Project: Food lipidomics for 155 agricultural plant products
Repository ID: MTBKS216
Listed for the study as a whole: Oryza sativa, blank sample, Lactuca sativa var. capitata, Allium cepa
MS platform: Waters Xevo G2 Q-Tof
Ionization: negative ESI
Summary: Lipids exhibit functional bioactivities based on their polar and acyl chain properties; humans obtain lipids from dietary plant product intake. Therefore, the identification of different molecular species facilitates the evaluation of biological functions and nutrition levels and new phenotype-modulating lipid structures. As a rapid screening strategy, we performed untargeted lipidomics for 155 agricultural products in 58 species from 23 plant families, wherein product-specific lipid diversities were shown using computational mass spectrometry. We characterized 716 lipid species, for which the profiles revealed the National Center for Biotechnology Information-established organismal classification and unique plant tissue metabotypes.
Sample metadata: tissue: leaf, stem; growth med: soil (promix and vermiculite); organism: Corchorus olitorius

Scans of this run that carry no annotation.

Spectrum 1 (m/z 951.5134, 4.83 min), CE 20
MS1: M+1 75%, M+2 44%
497.1788 [2]; 498.1955 [1]; 523.1658 [1]; 540.1661 [13]; 541.1645 [9]; 542.1678 [4]; 550.2109 [1]; 553.1820 [1]; 554.1860 [12]; 555.1880 [44]; 555.3168 [1]; 556.1909 [18]; 556.4388 [2]; 557.1895 [5]; 557.4243 [2]; 558.1886 [2]; 567.1761 [4]; 568.1951 [1]; 569.2082 [2]; 569.2339 [1]; 570.1993 [2]; 571.2075 [1]; 594.1851 [1]; 595.1810 [1]; 609.1906 [1]; 626.2101 [6]; 627.2054 [5]; 628.2196 [5]; 629.2015 [1]; 629.2457 [1]; 630.2043 [1]; 875.4949 [1]; 905.5190 [14]; 906.5057 [8]; 907.5440 [2]; 951.5193 [100]

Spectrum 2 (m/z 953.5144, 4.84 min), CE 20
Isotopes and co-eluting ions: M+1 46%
139.0065 [3]; 481.1664 [3]; 498.1832 [2]; 540.1687 [22]; 541.1661 [23]; 542.1678 [11]; 542.1993 [4]; 543.1511 [3]; 551.2054 [4]; 553.1687 [3]; 553.1984 [2]; 554.1725 [10]; 554.2029 [4]; 555.1955 [30]; 556.1927 [37]; 557.1970 [22]; 558.1786 [4]; 558.2168 [5]; 558.2698 [5]; 558.3209 [3]; 568.2148 [2]; 570.2215 [2]; 596.1779 [2]; 626.2065 [6]; 627.2145 [10]; 628.2262 [9]; 629.2129 [3]; 630.1751 [3]; 905.3331 [3]; 906.5217 [10]; 907.5158 [10]; 908.5142 [2]; 934.7935 [2]; 948.2361 [3]; 951.5164 [47]; 953.5193 [100]

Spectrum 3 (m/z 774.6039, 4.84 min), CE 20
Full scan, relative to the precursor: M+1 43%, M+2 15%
110.9854 [49]; 111.9930 [2]; 277.2181 [1]; 347.9194 [1]; 383.3516 [1]; 391.2456 [1]; 438.3678 [1]; 475.5800 [1]; 625.7340 [1]; 630.4073 [1]; 774.6063 [100]

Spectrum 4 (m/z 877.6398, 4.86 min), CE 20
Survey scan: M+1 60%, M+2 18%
100.9356 [41]; 113.1538 [100]; 179.0593 [41]; 210.9067 [23]; 410.3645 [22]; 424.3900 [41]; 487.7659 [32]; 558.1568 [42]; 559.4685 [23]; 599.1954 [26]; 711.5249 [26]; 729.4958 [31]; 746.5657 [30]; 757.5044 [42]; 809.4812 [22]; 814.6059 [23]; 815.6630 [69]; 840.6530 [98]; 841.5248 [63]; 842.6638 [89]

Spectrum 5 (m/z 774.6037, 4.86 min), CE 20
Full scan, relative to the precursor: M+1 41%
110.9408 [2]; 110.9844 [100]; 111.0666 [3]; 111.9860 [2]; 283.2426 [2]; 318.0335 [5]; 392.2294 [5]; 394.4612 [2]; 414.0433 [2]; 465.9139 [1]; 501.7929 [1]; 504.1418 [3]; 743.5598 [2]; 774.6043 [89]

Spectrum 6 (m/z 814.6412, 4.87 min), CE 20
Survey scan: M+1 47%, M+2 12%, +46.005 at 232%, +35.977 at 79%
101.0266 [19]; 102.0311 [2]; 113.0215 [16]; 119.0334 [9]; 131.0315 [3]; 143.0341 [3]; 161.0373 [1]; 179.0592 [12]; 180.0546 [1]; 279.2395 [1]; 309.3014 [7]; 309.3188 [9]; 310.3167 [2]; 311.3007 [4]; 337.2941 [1]; 339.3334 [1]; 352.3705 [2]; 354.3189 [2]; 355.3273 [8]; 381.3623 [1]; 382.3706 [1]; 392.3575 [2]; 399.3626 [1]; 410.3641 [81]; 411.3673 [20]; 447.2933 [1]; 448.2873 [2]; 616.5727 [2]; 634.5753 [3]; 635.5749 [1]; 635.6026 [2]; 652.5620 [2]; 652.6050 [7]; 653.5867 [4]; 727.5085 [3]; 814.6428 [100]

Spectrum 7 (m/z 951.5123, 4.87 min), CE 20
483.9428 [1]; 498.2001 [1]; 504.5510 [2]; 512.3452 [2]; 540.1765 [14]; 541.1597 [3]; 541.2034 [10]; 542.1675 [3]; 551.1887 [2]; 552.1990 [1]; 554.1740 [17]; 555.1337 [2]; 555.1951 [19]; 556.1423 [1]; 556.1931 [8]; 557.1931 [5]; 557.2361 [3]; 570.2220 [2]; 583.2225 [1]; 613.2476 [3]; 626.1991 [7]; 627.1906 [11]; 627.2325 [1]; 628.2279 [3]; 629.2148 [2]; 629.2429 [1]; 667.3301 [6]; 869.4824 [1]; 875.4858 [1]; 901.0630 [1]; 901.4926 [2]; 902.4645 [2]; 905.5016 [12]; 906.5243 [12]; 907.5015 [2]; 951.5195 [100]

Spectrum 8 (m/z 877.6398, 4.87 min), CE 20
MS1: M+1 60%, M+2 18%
100.9269 [55]; 164.9858 [76]; 179.9136 [39]; 194.9330 [65]; 210.9144 [92]; 279.2318 [53]; 355.3110 [37]; 407.2072 [47]; 410.3658 [100]; 411.3700 [45]; 479.8470 [41]; 565.3007 [49]; 583.2464 [35]; 586.2804 [39]; 654.5911 [35]; 679.6103 [78]; 729.5222 [43]; 747.5011 [39]; 806.5183 [35]; 808.5013 [69]; 815.6605 [45]; 840.4948 [35]; 840.5289 [77]; 840.6218 [51]

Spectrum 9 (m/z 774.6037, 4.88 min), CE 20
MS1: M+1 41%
110.9844 [100]; 317.3875 [1]; 763.0798 [2]; 774.6066 [34]

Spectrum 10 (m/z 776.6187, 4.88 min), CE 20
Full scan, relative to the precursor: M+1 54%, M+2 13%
110.9859 [49]; 111.0525 [1]; 392.2513 [1]; 400.1760 [1]; 485.5277 [1]; 758.6106 [5]; 763.0302 [1]; 776.6182 [100]

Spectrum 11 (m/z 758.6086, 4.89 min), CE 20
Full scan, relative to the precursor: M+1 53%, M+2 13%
110.9844 [59]; 255.2388 [1]; 280.2382 [1]; 409.2681 [1]; 758.6085 [100]

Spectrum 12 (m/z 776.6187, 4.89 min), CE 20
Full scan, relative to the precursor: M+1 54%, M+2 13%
110.9859 [43]; 111.0335 [1]; 111.9918 [1]; 376.7688 [1]; 392.4743 [1]; 776.6196 [100]

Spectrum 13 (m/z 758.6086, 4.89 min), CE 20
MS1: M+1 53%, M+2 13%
110.9866 [31]; 178.1068 [1]; 255.2344 [2]; 281.2567 [1]; 401.4176 [1]; 446.0183 [1]; 742.0490 [1]; 745.1170 [1]; 758.6080 [100]

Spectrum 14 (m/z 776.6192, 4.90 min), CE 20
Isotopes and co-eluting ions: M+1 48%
110.9859 [43]; 302.0994 [1]; 383.3537 [1]; 437.2811 [1]; 758.6182 [1]; 759.6229 [1]; 760.6574 [1]; 776.6177 [100]

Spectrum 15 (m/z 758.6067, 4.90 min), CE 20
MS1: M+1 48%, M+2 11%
110.9844 [37]; 152.0128 [1]; 178.8434 [1]; 255.2552 [1]; 281.2524 [1]; 409.2497 [2]; 644.5695 [1]; 717.9069 [1]; 758.6105 [100]

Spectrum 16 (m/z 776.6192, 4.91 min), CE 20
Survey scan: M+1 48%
110.9850 [33]; 773.7575 [1]; 776.6187 [100]

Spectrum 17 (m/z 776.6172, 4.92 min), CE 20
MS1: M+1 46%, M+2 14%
110.9854 [58]; 255.2270 [1]; 392.2658 [1]; 392.3633 [1]; 745.5651 [1]; 758.6038 [1]; 776.6169 [100]

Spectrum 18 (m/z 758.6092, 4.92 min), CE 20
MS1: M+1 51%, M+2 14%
110.9862 [35]; 111.0878 [2]; 111.9901 [1]; 112.9856 [2]; 280.2368 [1]; 355.3785 [1]; 404.4272 [1]; 510.6504 [1]; 547.6747 [1]; 758.6069 [100]

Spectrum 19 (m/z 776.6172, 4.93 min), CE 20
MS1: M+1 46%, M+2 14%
110.9854 [44]; 111.0400 [2]; 315.3313 [1]; 395.3132 [1]; 451.6720 [1]; 774.6227 [1]; 776.6185 [100]

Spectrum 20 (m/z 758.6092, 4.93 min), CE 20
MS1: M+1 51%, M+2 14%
110.9856 [41]; 111.9843 [2]; 112.9913 [1]; 255.2064 [1]; 361.9339 [2]; 390.2397 [1]; 408.2340 [1]; 491.4076 [1]; 494.5627 [1]; 494.8170 [1]; 671.4240 [1]; 758.6086 [100]

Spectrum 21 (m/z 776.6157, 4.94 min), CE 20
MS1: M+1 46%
109.0937 [1]; 110.9855 [57]; 111.9840 [1]; 111.9927 [2]; 144.9247 [1]; 410.2576 [1]; 439.4173 [1]; 763.8720 [1]; 776.6202 [100]

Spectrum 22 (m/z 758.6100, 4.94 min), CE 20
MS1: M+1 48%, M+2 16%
110.9854 [19]; 111.9008 [1]; 419.2679 [1]; 640.1105 [1]; 758.6143 [100]

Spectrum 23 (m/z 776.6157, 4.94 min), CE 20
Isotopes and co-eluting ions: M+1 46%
110.9854 [37]; 392.2481 [1]; 774.5659 [1]; 776.6205 [100]

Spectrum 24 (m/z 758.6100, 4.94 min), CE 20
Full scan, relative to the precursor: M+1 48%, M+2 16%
110.9860 [46]; 111.9921 [1]; 131.0505 [1]; 255.2363 [1]; 282.2579 [1]; 317.3387 [1]; 408.2392 [1]; 745.3871 [1]; 758.6064 [100]

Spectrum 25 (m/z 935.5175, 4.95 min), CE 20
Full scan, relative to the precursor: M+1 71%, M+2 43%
213.9313 [1]; 469.1950 [1]; 507.1735 [1]; 509.1862 [1]; 526.1777 [12]; 526.2310 [1]; 527.1993 [5]; 528.1747 [2]; 537.2302 [1]; 538.2224 [2]; 539.2112 [1]; 540.2134 [2]; 541.2081 [22]; 542.2169 [12]; 543.2159 [4]; 544.2279 [1]; 553.2057 [1]; 564.1954 [1]; 565.2068 [1]; 576.3171 [1]; 580.2015 [1]; 582.1688 [1]; 584.2131 [1]; 599.1973 [1]; 612.2250 [5]; 612.3104 [2]; 613.2208 [6]; 614.2336 [2]; 642.2471 [1]; 842.7222 [1]; 886.4825 [1]; 889.5126 [5]; 890.4969 [2]; 890.5522 [1]; 891.5114 [5]; 935.5168 [100]

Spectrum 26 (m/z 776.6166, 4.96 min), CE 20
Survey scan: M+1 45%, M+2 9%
110.9858 [42]; 111.9873 [2]; 502.8768 [1]; 776.6178 [100]

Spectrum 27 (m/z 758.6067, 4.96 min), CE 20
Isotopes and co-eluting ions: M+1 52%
110.9791 [17]; 110.9859 [20]; 274.9170 [1]; 306.8880 [1]; 367.3657 [1]; 408.2509 [2]; 462.2729 [1]; 532.2717 [1]; 565.9298 [1]; 627.4843 [1]; 749.1051 [1]; 758.6035 [100]

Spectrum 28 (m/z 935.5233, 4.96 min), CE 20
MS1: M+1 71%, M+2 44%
467.2926 [1]; 483.2096 [1]; 508.2124 [1]; 526.1872 [11]; 527.1913 [7]; 528.1912 [3]; 535.2006 [1]; 536.2090 [1]; 539.1999 [1]; 540.2051 [3]; 541.2144 [26]; 541.4101 [2]; 541.4734 [2]; 542.2133 [11]; 543.2144 [7]; 554.2040 [1]; 565.2056 [1]; 580.1968 [1]; 583.2129 [2]; 591.7310 [1]; 595.2250 [1]; 608.2719 [1]; 612.2314 [5]; 613.2277 [5]; 614.2492 [2]; 616.2722 [1]; 667.4337 [1]; 669.1551 [1]; 732.9821 [1]; 874.5053 [1]; 884.4996 [1]; 889.5062 [7]; 890.4935 [2]; 890.5447 [2]; 891.5034 [5]; 935.5215 [100]

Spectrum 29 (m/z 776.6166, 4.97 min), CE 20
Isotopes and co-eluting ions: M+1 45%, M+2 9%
110.9859 [46]; 290.1744 [1]; 375.2254 [1]; 663.0602 [1]; 773.2679 [1]; 776.6169 [100]

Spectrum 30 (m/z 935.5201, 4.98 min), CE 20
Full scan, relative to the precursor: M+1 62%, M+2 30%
223.1142 [1]; 370.4156 [1]; 467.1707 [1]; 469.1639 [1]; 483.1970 [1]; 495.1990 [2]; 509.1734 [2]; 526.1915 [9]; 527.1861 [5]; 536.2137 [1]; 540.2185 [4]; 541.2098 [22]; 541.5604 [1]; 542.2083 [6]; 543.2101 [6]; 555.2302 [1]; 564.2001 [1]; 581.2305 [1]; 582.2347 [1]; 606.6941 [2]; 612.2328 [3]; 613.2200 [5]; 614.2233 [1]; 614.2595 [1]; 664.2375 [1]; 852.4833 [1]; 884.4853 [1]; 886.4913 [1]; 889.4877 [6]; 890.5098 [5]; 891.4831 [2]; 891.5355 [1]; 892.5448 [1]; 900.5068 [1]; 920.1091 [1]; 935.5165 [100]

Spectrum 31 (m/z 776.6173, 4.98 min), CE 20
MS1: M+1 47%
110.9855 [36]; 112.9941 [1]; 253.2147 [1]; 255.2298 [3]; 353.3511 [1]; 384.9802 [1]; 605.2579 [1]; 664.6609 [1]; 725.0283 [2]; 758.6259 [1]; 776.6221 [100]

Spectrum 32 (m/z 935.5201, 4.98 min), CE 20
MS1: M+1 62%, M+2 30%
238.8666 [1]; 481.1757 [3]; 483.2016 [3]; 485.2098 [1]; 495.2128 [1]; 509.1888 [1]; 511.1738 [1]; 520.2057 [1]; 525.2196 [1]; 526.1801 [8]; 526.2063 [6]; 527.1898 [4]; 528.1854 [2]; 528.2145 [1]; 536.2111 [1]; 537.2234 [2]; 539.1860 [1]; 540.2048 [5]; 541.1577 [6]; 541.2082 [16]; 542.1625 [4]; 542.2117 [10]; 543.1962 [3]; 543.2367 [2]; 544.6420 [1]; 612.2299 [4]; 613.2213 [3]; 614.2059 [1]; 813.5366 [1]; 817.4558 [2]; 889.4922 [4]; 889.5355 [4]; 890.5082 [3]; 918.7110 [1]; 933.5315 [2]; 935.5176 [100]

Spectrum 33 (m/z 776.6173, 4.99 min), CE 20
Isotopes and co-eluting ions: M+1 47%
110.9861 [34]; 112.9894 [1]; 282.2573 [1]; 284.2778 [1]; 392.2513 [1]; 616.7824 [3]; 666.1633 [1]; 776.6136 [100]

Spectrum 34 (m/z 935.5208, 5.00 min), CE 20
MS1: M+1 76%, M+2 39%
157.0437 [1]; 467.1572 [3]; 481.1860 [1]; 483.1967 [1]; 485.1953 [2]; 496.2086 [2]; 526.1810 [19]; 527.1880 [6]; 527.2294 [2]; 528.1992 [7]; 537.2126 [1]; 538.1541 [2]; 538.2152 [2]; 540.1912 [2]; 540.2107 [4]; 541.2105 [31]; 542.2206 [14]; 543.1883 [2]; 543.2401 [3]; 554.2572 [1]; 556.2193 [2]; 563.2213 [4]; 581.2096 [1]; 582.2285 [1]; 596.2177 [3]; 612.2252 [5]; 613.2433 [5]; 614.2398 [2]; 616.2503 [1]; 696.2889 [1]; 827.5291 [2]; 889.5219 [15]; 890.5068 [5]; 890.5701 [3]; 891.5179 [3]; 935.5181 [100]

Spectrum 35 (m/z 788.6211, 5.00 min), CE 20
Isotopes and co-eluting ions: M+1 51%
110.9855 [33]; 111.0565 [1]; 111.9958 [1]; 188.8564 [1]; 322.1895 [2]; 390.2500 [2]; 438.9617 [1]; 775.6560 [1]; 788.6259 [100]

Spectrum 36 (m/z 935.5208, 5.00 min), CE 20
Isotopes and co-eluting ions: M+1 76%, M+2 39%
208.9177 [1]; 390.9497 [4]; 469.1837 [2]; 484.2113 [1]; 509.1866 [2]; 526.1857 [6]; 527.1838 [3]; 528.1932 [2]; 536.2179 [2]; 538.2189 [2]; 540.1885 [8]; 541.2128 [22]; 542.2150 [6]; 543.2070 [8]; 553.2144 [1]; 555.2060 [2]; 563.2102 [1]; 595.2156 [3]; 596.2142 [2]; 612.2234 [4]; 613.2231 [3]; 614.2271 [2]; 616.2347 [2]; 639.4227 [2]; 829.5212 [3]; 830.5551 [1]; 839.5496 [2]; 863.5413 [2]; 886.7152 [2]; 889.4624 [4]; 889.5172 [12]; 890.5239 [4]; 891.5152 [2]; 910.5953 [2]; 924.6648 [1]; 935.5154 [100]

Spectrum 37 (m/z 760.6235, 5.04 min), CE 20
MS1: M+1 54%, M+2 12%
110.9827 [39]; 165.8204 [1]; 249.1484 [1]; 393.2291 [1]; 410.2693 [1]; 410.2922 [1]; 691.4329 [1]; 696.4484 [1]; 729.5732 [1]; 733.8258 [1]; 758.5034 [1]; 760.6303 [100]

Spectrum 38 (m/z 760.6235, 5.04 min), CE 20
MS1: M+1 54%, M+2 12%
105.9708 [1]; 110.9853 [32]; 111.9844 [1]; 112.9983 [1]; 266.9300 [5]; 407.9550 [1]; 409.9003 [1]; 481.7171 [1]; 485.2617 [1]; 497.2356 [1]; 636.5859 [1]; 760.6191 [100]

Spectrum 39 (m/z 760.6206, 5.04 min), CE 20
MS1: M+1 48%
103.0567 [1]; 110.9864 [39]; 111.0366 [1]; 278.2016 [1]; 393.2338 [1]; 395.7210 [1]; 395.8632 [1]; 758.5784 [1]; 758.6223 [1]; 758.7335 [1]; 760.6250 [100]

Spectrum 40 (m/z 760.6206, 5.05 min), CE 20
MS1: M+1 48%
110.9650 [1]; 110.9867 [28]; 111.9891 [2]; 112.9875 [1]; 303.0599 [1]; 336.6544 [1]; 367.3395 [1]; 385.3334 [1]; 410.2766 [2]; 546.3590 [1]; 587.3750 [1]; 739.9354 [1]; 758.6021 [1]; 760.6219 [100]
